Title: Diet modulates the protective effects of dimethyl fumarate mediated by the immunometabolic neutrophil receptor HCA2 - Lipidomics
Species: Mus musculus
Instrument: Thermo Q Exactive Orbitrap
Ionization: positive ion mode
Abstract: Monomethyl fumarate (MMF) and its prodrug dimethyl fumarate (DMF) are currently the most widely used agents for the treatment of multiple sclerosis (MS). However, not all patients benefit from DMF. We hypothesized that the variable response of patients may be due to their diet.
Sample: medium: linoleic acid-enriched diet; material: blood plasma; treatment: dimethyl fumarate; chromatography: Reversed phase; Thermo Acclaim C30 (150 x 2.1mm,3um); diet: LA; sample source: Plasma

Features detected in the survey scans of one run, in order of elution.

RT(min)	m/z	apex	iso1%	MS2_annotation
17.52	765.601	1.9e7	51
17.56	760.644	1.9e7	51	TG 44:4, C47H82O6 [M+NH4]+
17.64	684.613	2.4e9	46	TG 38:0, C41H78O6 [M+NH4]+
17.64	467.408	7.2e8	33	C29H55O4+
17.64	1356.147	5.0e8	90
17.64	689.567	3.3e8	45	C41H78NaO6+
17.64	1351.192	3.2e8	93
17.64	439.377	2.4e8	31
17.64	705.541	1.8e7	49
17.69	684.552	1.5e7	47
17.72	710.628	3.7e8	48	TG 40:1, C43H80O6 [M+NH4]+
17.72	1382.162	9.2e7	95
17.72	495.440	7.2e7	34
17.72	493.424	6.9e7	34	C31H57O4+
17.72	521.455	5.8e7	36	C33H62O5 [M+H-H2O]+
17.72	1377.207	4.4e7	96
17.72	411.346	2.6e7	25
17.76	715.583	7.0e7	47	C43H80O6 [M+Na]+
17.84	1408.179	4.5e7	96
17.84	1434.194	1.8e7	97
17.87	736.645	3.0e8	50
17.87	741.599	1.5e8	49	C45H82NaO6+
17.87	519.440	8.4e7	37
17.87	1460.211	3.1e7	103
18.02	672.627	3.6e7	47
18.02	632.634	2.9e7	48	Cer 42:1;O2, C42H83NO3 [M+H-H2O]+
18.02	650.645	1.3e7	47	Cer 42:1;O2, C42H83NO3 [M+H]+
18.21	703.586	1.5e7	47
18.24	812.678	2.2e7	57	TG 48:6, C51H86O6 [M+NH4]+
18.24	817.633	1.9e7	58	C51H86O6 [M+Na]+
18.45	817.611	4.6e7	59
18.45	812.656	2.7e7	61
18.45	795.631	2.2e7	62
18.58	793.633	1.5e7	54
18.61	788.677	2.1e7	52
18.72	712.645	2.3e9	49	TG 40:0, C43H82O6 [M+NH4]+
18.72	738.660	1.6e9	50
18.72	495.440	7.1e8	36
18.72	521.456	4.9e8	38	C33H62O5 [M+H-H2O]+
18.72	467.409	3.1e8	32	C29H55O4+
18.72	1412.210	2.4e8	97
18.72	717.599	2.2e8	49	C43H82O6 [M+Na]+
18.72	439.377	2.2e8	29	C27H52O5 [M+H-H2O]+
18.72	1407.255	2.0e8	97	C86H168NO12+
18.72	1438.225	2.0e8	99
18.72	1433.270	1.7e8	95
18.72	743.614	1.5e8	53
18.72	1459.286	3.9e7	89
18.76	493.425	2.8e7	36	C31H57O4+
18.76	549.487	2.0e7	46	C35H66O5 [M+H-H2O]+
18.78	523.471	2.5e7	44	C33H64O5 [M+H-H2O]+
18.83	1464.241	6.8e7	101
18.87	764.676	4.2e8	52
18.87	547.471	4.8e7	37
18.87	519.440	4.0e7	40
18.87	1490.257	2.3e7	109
18.87	814.691	1.5e7	65
18.91	769.631	1.2e8	53
18.91	790.691	3.5e7	57	TG 46:3, C49H88O6 [M+NH4]+
18.91	1516.273	1.9e7	102
18.94	795.647	1.4e7	56	C49H88NaO6+
18.99	816.708	1.6e7	57
19.15	726.662	2.0e7	49	TG 41:0, C44H84O6 [M+NH4]+
19.15	731.617	1.8e7	49	C44H84NaO6+
19.15	866.724	1.6e7	62	C55H92O6 [M+NH4]+
19.17	840.709	2.8e7	59	TG 50:6, C53H90O6 [M+NH4]+
19.17	845.664	2.1e7	59
19.43	847.679	1.4e7	59
19.45	842.723	2.3e7	58
19.45	821.663	2.3e7	57
19.50	816.707	3.9e7	54	TG 48:4, C51H90O6 [M+NH4]+
19.54	771.645	1.8e8	54	C47H88O6 [M+Na]+
19.54	1515.347	9.5e7	100
19.54	1521.306	9.3e7	56
19.58	766.691	2.1e9	52	TG 44:1, C47H88O6 [M+NH4]+
19.58	740.676	2.0e9	50
19.58	523.471	4.1e8	35
19.58	495.440	3.3e8	35
19.58	549.487	2.7e8	40	C35H66O5 [M+H-H2O]+
19.58	467.408	2.7e8	35
19.58	521.456	2.5e8	36
19.58	1494.287	2.0e8	98
19.58	1489.332	1.9e8	105
19.58	745.630	1.8e8	49
19.58	1468.272	1.7e8	99
19.58	1463.317	1.6e8	105
19.58	493.424	3.0e7	34	C31H57O4+
19.62	439.377	2.9e7	31	C27H52O5 [M+H-H2O]+
19.67	792.706	5.5e8	55
19.67	818.722	3.4e8	57
19.67	1546.318	4.1e7	101
19.67	575.502	4.0e7	38
19.67	547.471	3.3e7	35
19.67	1541.363	2.4e7	111
19.67	601.518	2.1e7	36
19.72	797.661	8.7e7	53
19.72	823.677	5.0e7	57
19.72	519.440	3.7e7	33
19.72	1572.334	1.7e7	124
19.72	869.740	1.6e7	-
19.92	894.754	3.2e7	64
19.92	780.708	2.8e7	52	TG 45:1, C48H90O6 [M+NH4]+
19.92	868.739	2.5e7	-
19.92	899.709	1.6e7	62
19.92	785.663	1.5e7	53
19.97	754.692	2.9e7	49
19.97	920.770	2.3e7	65
19.97	759.647	1.6e7	49
20.01	849.694	2.2e7	60
20.06	946.786	2.2e7	68
20.10	875.709	3.3e7	61
20.14	870.754	6.6e7	61
20.14	901.725	2.6e7	61
20.18	844.738	5.6e7	56	TG 50:4, C53H94O6 [M+NH4]+
20.23	794.723	2.3e9	56
20.23	820.738	1.4e9	56
20.23	521.456	2.8e8	36	C33H62O5 [M+H-H2O]+
20.23	549.487	1.9e8	37
20.23	799.677	1.5e8	54
20.23	825.693	1.2e8	52	C51H94O6 [M+Na]+
20.23	1576.366	1.1e8	115
20.23	1597.427	8.4e7	115
20.23	603.534	7.4e7	43
20.23	1602.381	6.7e7	118
20.28	768.707	1.4e9	53
20.28	495.440	3.0e8	35
20.28	577.518	1.9e8	38	C37H69O4+
20.28	523.472	1.7e8	40
20.28	551.503	1.4e8	41	C35H67O4+
20.28	1571.411	1.4e8	111
20.28	1545.396	1.2e8	102
20.28	1550.350	9.7e7	106
20.28	773.662	9.6e7	53
20.28	1519.380	6.7e7	106
20.28	1524.335	5.2e7	106
20.28	467.409	3.6e7	30	C29H55O4+
20.28	1623.442	3.4e7	116
20.28	972.800	2.4e7	71	TG 60:10, C63H102O6 [M+NH4]+
20.32	846.753	7.1e8	59	TG 50:3, C53H96O6 [M+NH4]+
20.32	896.769	1.2e8	62	TG 54:6, C57H98O6 [M+NH4]+
20.32	575.503	6.6e7	41	C37H67O4+
20.32	547.471	4.8e7	42	C35H64O5 [M+H-H2O]+
20.32	1628.396	3.5e7	111
20.32	601.518	2.9e7	40
20.32	1649.456	1.8e7	108
20.36	851.708	6.2e7	59
20.36	1654.412	1.9e7	106
20.36	573.487	1.7e7	38
20.41	872.770	3.1e8	61
20.45	922.785	2.0e8	65
20.45	948.801	1.7e8	68
20.45	927.740	4.2e7	64
20.45	953.756	3.5e7	64
20.50	877.725	6.7e7	61	C55H98O6 [M+Na]+
20.50	834.754	6.1e7	59	TG 49:2, C52H96O6 [M+NH4]+
20.50	808.739	5.4e7	60
20.50	813.694	1.6e7	56
20.50	839.710	1.5e7	54
20.54	860.770	5.0e7	59
20.54	782.723	3.4e7	53	TG 45:0, C48H92O6 [M+NH4]+
20.59	903.740	7.6e7	63
20.59	974.816	6.7e7	72	TG 60:9, C63H104O6 [M+NH4]+
20.59	929.755	6.2e7	66
20.59	886.785	2.1e7	64	TG 53:4, C56H100O6 [M+NH4]+
20.64	898.786	4.4e8	64
20.64	924.801	3.8e8	65	TG 56:6, C59H102O6 [M+NH4]+
20.64	1077.929	1.7e7	66
20.68	829.798	1.1e9	56
20.68	570.547	2.3e8	37
20.68	1660.535	8.3e7	121
20.68	828.792	7.3e7	-
20.68	1665.488	5.2e7	103
20.68	1641.566	2.2e7	-
20.68	1646.517	1.4e7	85
20.73	848.770	2.8e9	59	TG 50:2, C53H98O6 [M+NH4]+
20.73	822.755	1.6e9	56	TG 48:1, C51H96O6 [M+NH4]+
20.73	549.487	3.3e8	40	C35H66O5 [M+H-H2O]+
20.73	577.519	2.2e8	39
20.73	523.472	2.1e8	37	C33H64O5 [M+H-H2O]+
20.73	575.503	2.0e8	41
20.73	603.534	1.9e8	41	C39H72O5 [M+H-H2O]+
20.73	1653.491	1.3e8	109
20.73	853.725	1.3e8	61	C53H98O6 [M+Na]+
20.73	1679.506	1.2e8	115
20.73	1627.475	8.1e7	119
20.73	1705.521	8.0e7	127
20.73	827.710	6.3e7	56
20.73	1684.459	6.0e7	107
20.73	1658.444	5.0e7	100
20.73	1686.552	2.5e7	121
20.73	1609.510	2.3e7	51
20.73	1639.472	2.1e7	113
20.73	1691.503	1.8e7	115
20.73	569.541	1.4e7	-
20.78	874.785	2.1e9	60
20.78	796.739	5.7e8	56	TG 46:0, C49H94O6 [M+NH4]+
20.78	950.816	2.6e8	65
20.78	551.504	6.7e7	36
20.78	1731.536	4.6e7	117
20.78	1710.474	4.2e7	106
20.78	1601.460	3.5e7	-
20.78	1632.428	3.3e7	128
20.78	495.440	2.9e7	33
20.78	521.456	2.2e7	30	C33H62O5 [M+H-H2O]+
20.78	1603.465	2.1e7	-
20.78	912.800	2.1e7	76	C58H106NO6+
20.78	1606.414	1.8e7	-
20.82	879.740	1.0e8	65	C55H100O6 [M+Na]+
20.82	601.518	8.5e7	50
20.82	801.694	3.3e7	49	C49H94NaO6+
20.82	1736.488	3.0e7	110
20.82	1757.550	2.0e7	118
20.82	1762.503	1.6e7	108
20.82	955.771	1.6e7	63
20.86	976.832	3.4e7	69
20.91	862.786	2.6e8	59	TG 51:2, C54H100O6 [M+NH4]+
20.91	688.602	4.4e7	51	CE 20:5, C47H74O2 [M+NH4]+
20.91	589.518	1.5e7	37	C38H69O4+
20.95	900.801	9.2e8	64
20.95	926.816	8.3e8	65
20.95	888.801	1.1e8	62	TG 53:3, C56H102O6 [M+NH4]+
20.95	905.756	1.1e8	64
20.95	931.771	8.7e7	65
20.95	836.770	8.4e7	58
20.95	867.741	2.6e7	-
20.95	627.534	2.3e7	47
20.95	563.503	1.8e7	46	C36H68O5 [M+H-H2O]+
21.00	952.832	2.8e8	67
21.00	978.847	4.3e7	63	TG 60:7, C63H108O6 [M+NH4]+
21.00	914.816	3.9e7	62	TG 55:4, C58H104O6 [M+NH4]+
21.00	810.754	3.9e7	54
21.00	957.787	3.4e7	66
21.04	714.618	8.9e8	54	CE 22:6, C49H76O2 [M+NH4]+
21.04	907.771	1.5e8	57	C57H104NaO6+
21.04	1283.141	4.2e7	117
21.04	697.591	2.1e7	56
21.04	1792.552	1.6e7	-
21.04	1578.341	1.4e7	112
21.09	876.802	5.6e9	61
21.09	902.816	2.6e9	63	TG 54:3, C57H104O6 [M+NH4]+
21.09	577.519	7.7e8	40	C37H69O4+
21.09	603.534	5.2e8	44	C39H72O5 [M+H-H2O]+
21.09	881.756	2.7e8	60	C55H102O6 [M+Na]+
21.09	1735.569	1.2e8	118
21.09	1740.523	7.5e7	117
21.09	1761.584	6.0e7	-
21.09	1766.537	5.1e7	129
21.09	859.775	2.5e7	46
21.09	1573.386	2.1e7	138
21.09	1787.598	1.8e7	-
21.09	1769.548	1.5e7	-
21.13	850.787	1.5e9	58
21.13	551.503	1.2e8	37
21.13	855.742	6.7e7	60
21.13	1709.554	5.9e7	132
21.13	1714.507	3.5e7	135
21.13	1688.493	1.5e7	-
21.18	928.832	4.2e8	66	TG 56:4, C59H106O6 [M+NH4]+
21.18	824.770	3.0e8	57
21.18	664.603	1.2e8	51	CE 18:3, C45H74O2 [M+NH4]+
21.18	1311.172	4.6e7	-
21.18	933.787	2.6e7	77
21.18	829.726	2.3e7	51
21.18	629.550	1.9e7	44
21.18	523.472	1.6e7	-	C33H64O5 [M+H-H2O]+
21.22	1337.189	1.1e8	99
21.22	954.848	1.0e8	66
21.22	916.832	4.1e7	67
21.22	848.769	2.2e7	58	TG 50:2, C53H98O6 [M+NH4]+
21.22	1259.139	1.5e7	88
21.26	690.619	2.5e9	52	CE 20:4, C47H76O2 [M+NH4]+
21.26	1363.205	1.9e9	104
21.26	890.817	1.1e8	61
21.26	673.592	8.6e7	52
21.26	2035.787	5.8e7	157
21.26	1041.936	4.3e7	-
21.26	864.801	4.2e7	64	TG 51:1, C54H102O6 [M+NH4]+
21.26	1043.944	1.4e7	-
21.31	695.573	3.1e8	53
21.31	1368.155	6.3e7	101
21.35	1389.219	1.3e8	106
21.35	838.786	2.1e7	53	TG 49:0, C52H100O6 [M+NH4]+
21.35	782.760	1.4e7	-
21.40	904.833	1.3e9	63
21.40	878.818	8.0e8	62
21.40	930.848	5.5e8	64
21.40	716.634	2.7e8	52
21.40	909.787	1.3e8	62
21.40	605.550	1.1e8	40	C39H74O5 [M+H-H2O]+
21.40	883.772	7.7e7	64
21.40	721.589	6.3e7	56
21.40	935.803	5.8e7	65
21.40	631.566	5.7e7	44
21.40	956.863	4.4e7	64
21.40	1551.400	1.4e7	-
21.44	852.801	1.6e8	54
21.44	1313.188	1.2e8	95
21.44	1339.201	4.5e7	93
21.44	579.535	4.0e7	42
21.44	1301.188	1.9e7	-
21.44	857.757	1.8e7	-
21.44	678.619	1.5e7	-
21.49	1289.189	9.9e8	98
21.49	1294.143	2.9e7	98
21.49	1273.166	2.8e7	-
21.54	369.351	2.0e9	30	C27H45+
21.54	666.619	1.8e9	50	CE 18:2, C45H76O2 [M+NH4]+
21.54	1315.204	1.2e9	100	C90H156NO4+
21.54	671.573	1.4e8	52
21.54	1017.936	1.2e8	79
21.54	1937.770	1.0e8	159
21.54	1911.755	1.0e8	147
21.54	1237.157	1.0e8	92
21.54	1963.786	7.4e7	143
21.54	1320.156	3.5e7	107
21.54	1298.177	2.0e7	105
21.54	287.273	1.5e7	-	C21H35+
21.58	1211.141	3.5e7	86
21.58	1859.724	3.4e7	139
21.58	614.587	1.5e7	43
21.58	1833.709	1.4e7	155
21.63	1341.219	5.5e8	103
21.63	692.634	5.4e8	51
21.63	1367.234	1.4e8	106
21.63	1989.801	2.9e7	160
21.63	1043.952	2.1e7	86
21.63	675.607	1.8e7	55
21.67	697.589	1.5e8	52
21.67	932.864	8.3e7	64	TG 56:2, C59H110O6 [M+NH4]+
21.67	1329.219	5.3e7	97
21.67	1346.171	4.3e7	99
21.67	958.879	2.6e7	64	TG 58:3, C61H112O6 [M+NH4]+
21.67	1372.188	2.3e7	102
21.67	810.790	1.4e7	-
21.72	906.848	1.1e8	62
21.72	1304.208	6.0e7	58
21.72	1277.189	2.3e7	-
21.72	911.804	1.5e7	-
21.77	880.833	6.1e7	63	TG 52:0, C55H106O6 [M+NH4]+
21.77	1279.200	1.4e7	68
21.81	680.633	2.8e7	47
21.86	1326.277	6.6e8	96
21.86	1969.834	3.4e8	143
21.86	1976.886	1.8e8	149
21.86	675.677	1.0e8	48
21.86	1302.209	7.5e7	108
21.86	1309.253	2.9e7	95
21.86	1026.995	2.8e7	89
21.86	1346.249	2.2e7	54
21.86	1981.827	1.5e7	135
21.91	1319.237	1.7e9	100
21.91	369.351	1.3e9	29	C27H45+
21.91	668.634	5.9e8	49	CE 18:1, C45H78O2 [M+NH4]+
21.91	1019.952	1.5e8	77
21.91	1324.188	7.0e7	102
21.91	673.590	6.0e7	52
21.91	1950.868	5.2e7	146
21.91	1974.791	2.6e7	150
21.95	1293.221	7.4e8	97
21.95	1943.819	1.8e8	149
21.95	1917.804	1.7e8	143
21.95	1300.263	1.0e8	94
21.95	1276.194	5.7e7	98
21.95	1925.860	3.0e7	72
22.00	1267.206	2.2e8	94
22.00	1891.788	7.0e7	142
22.00	642.618	6.4e7	47
22.00	1298.174	5.9e7	102
22.00	1250.178	4.0e7	90
22.00	1949.771	3.9e7	53
22.00	1922.750	3.3e7	154
22.00	934.880	2.3e7	76
22.05	1272.160	3.1e7	96
22.05	1307.233	2.3e7	93
22.05	1896.739	2.2e7	146
22.05	908.864	1.7e7	56
22.05	1281.221	1.6e7	95
22.29	962.913	1.6e7	68
22.33	1323.270	6.5e7	97
22.33	1328.223	3.7e7	95
22.33	1975.884	2.1e7	138
22.33	1980.835	1.9e7	139
22.38	1263.191	1.3e7	102
